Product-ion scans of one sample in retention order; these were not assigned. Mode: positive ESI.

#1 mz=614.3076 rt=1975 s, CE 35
#m/z	rel_int
596.1143	100
592.0235	22
589.4467	47
578.4533	39
570.7637	23
568.4907	17
552.3115	15
547.7625	23
543.5607	17
528.2842	25
519.9422	19
498.1374	16
467.3964	34
451.3915	17
436.2801	26
432.0226	15
410.3592	16
377.3245	22
362.3419	18
330.0404	23
245.1804	17
244.1549	14

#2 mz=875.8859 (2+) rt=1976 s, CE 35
#m/z	rel_int
1443.4965	14
1273.5775	54
1150.6902	100
1144.2634	19
1133.5037	17
1126.6100	42
1049.5292	14
1045.6383	14
944.0540	12
921.5429	28
858.0956	57
857.3331	38
828.1142	15
810.5450	17
807.5510	16
706.4896	16
702.3605	18
607.3954	45
601.1370	47
502.2545	19
478.3583	42
442.7025	14

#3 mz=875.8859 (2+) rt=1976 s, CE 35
#m/z	rel_int
1273.4547	55
1151.7913	16
1150.7010	100
1144.3347	24
1133.6246	11
1132.6486	21
1126.4760	62
1045.4993	19
921.6635	52
858.1916	76
830.2606	9
819.2820	13
810.6761	14
807.6235	10
706.5335	13
702.3075	14
607.4643	66
601.1349	60
589.4327	15
502.0800	28
478.4353	55
391.3206	11

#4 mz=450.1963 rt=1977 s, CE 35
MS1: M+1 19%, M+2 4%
#m/z	rel_int
432.9737	25
432.3438	20
431.3679	13
329.2165	14
318.1757	6
300.9326	42
295.0539	35
270.8775	20
265.0149	35
252.7479	33
247.1455	22
235.0268	100
229.0083	12
217.0594	93
204.9735	27
187.0616	11
180.8293	13
175.0221	10
162.9647	40
150.0461	8
145.0924	99
132.9600	7

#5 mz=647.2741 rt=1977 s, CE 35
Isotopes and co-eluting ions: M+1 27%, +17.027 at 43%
#m/z	rel_int
639.2829	31
637.8986	19
631.8286	21
629.1972	27
628.3619	100
616.0034	36
603.7198	21
602.0379	38
593.6248	60
518.2009	31
514.2517	24
501.5378	46
497.4755	56
496.8345	21
486.2485	24
485.2129	25
474.4285	20
472.4445	24
471.3239	48
466.3654	21
339.0085	27
289.2291	22

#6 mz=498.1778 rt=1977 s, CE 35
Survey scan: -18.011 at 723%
#m/z	rel_int
480.3495	100
479.5338	73
476.3388	18
462.3695	21
460.2564	19
454.1660	12
449.6607	13
438.0627	15
415.9712	11
411.3202	21
408.7630	9
365.2941	7
359.2046	25
351.1988	11
349.2179	22
337.2432	15
336.2519	27
332.9035	13
328.2988	30
319.2043	7
235.2722	8
162.1433	9

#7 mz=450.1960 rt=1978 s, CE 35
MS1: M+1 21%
#m/z	rel_int
433.0988	36
432.4243	24
431.4807	10
329.0916	8
318.1860	12
300.9512	60
294.9538	46
270.9668	15
265.1141	30
258.7543	28
252.8306	32
252.0689	16
247.0231	16
234.9348	88
229.1087	12
217.0579	83
204.9512	19
187.0998	9
180.9818	7
175.0690	12
163.0569	33
145.1227	100

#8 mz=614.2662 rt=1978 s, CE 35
#m/z	rel_int
595.9465	100
577.6494	30
572.4811	22
567.6525	22
566.3060	21
550.3583	29
544.6895	25
532.4872	36
523.4479	22
498.5967	30
484.9094	18
482.0900	63
466.5294	38
451.4645	92
442.6665	51
438.7037	29
430.1123	19
416.1212	22
406.3477	29
367.4314	92
290.3444	19
221.2790	32

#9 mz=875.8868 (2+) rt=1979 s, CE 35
#m/z	rel_int
1274.4170	23
1273.4369	53
1151.7947	52
1150.7456	100
1144.3400	45
1132.8630	20
1127.5042	17
1126.4260	37
944.2997	18
922.5847	20
921.6421	38
859.0778	21
858.1891	89
819.7343	29
807.5580	19
702.4960	26
607.3979	52
602.3367	24
601.2274	90
589.3558	26
502.0379	45
478.3719	79

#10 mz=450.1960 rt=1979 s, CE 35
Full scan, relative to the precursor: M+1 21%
#m/z	rel_int
433.1979	20
432.4102	27
301.9739	15
300.9094	70
294.9453	50
270.9878	15
265.1190	23
258.8007	22
252.9160	32
252.0875	22
247.0391	16
235.9525	29
234.9285	90
229.0465	12
218.1884	30
217.0831	100
204.9543	22
187.1908	11
175.0188	15
162.8785	46
146.0666	22
145.0212	92

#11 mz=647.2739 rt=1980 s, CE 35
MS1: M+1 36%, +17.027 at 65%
#m/z	rel_int
632.2660	42
630.4218	100
629.3389	82
628.3932	37
603.2906	35
602.5900	27
572.2195	38
561.9309	51
549.1953	68
536.1864	28
527.1028	34
524.3162	46
518.2143	33
517.2592	36
515.4111	56
506.1599	48
495.3486	56
492.4926	37
484.4988	51
445.1198	26
379.0245	50
313.2186	35

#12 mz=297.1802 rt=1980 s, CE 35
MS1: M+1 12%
#m/z	rel_int
280.1792	7
279.1192	4
239.1021	100
222.0016	4
168.0518	33
150.1321	2
130.0400	3
109.9770	5

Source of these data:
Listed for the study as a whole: Petroselinum crispum, blank sample
Acquired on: LTQ-FT (Thermo Fisher Scientific)
Sample: treatment: cultivation shelf grown; cultivar: Paramount; tissue: root; organism: Petroselinum crispum
Dataset: LC-MS analysis of parsley
Accession: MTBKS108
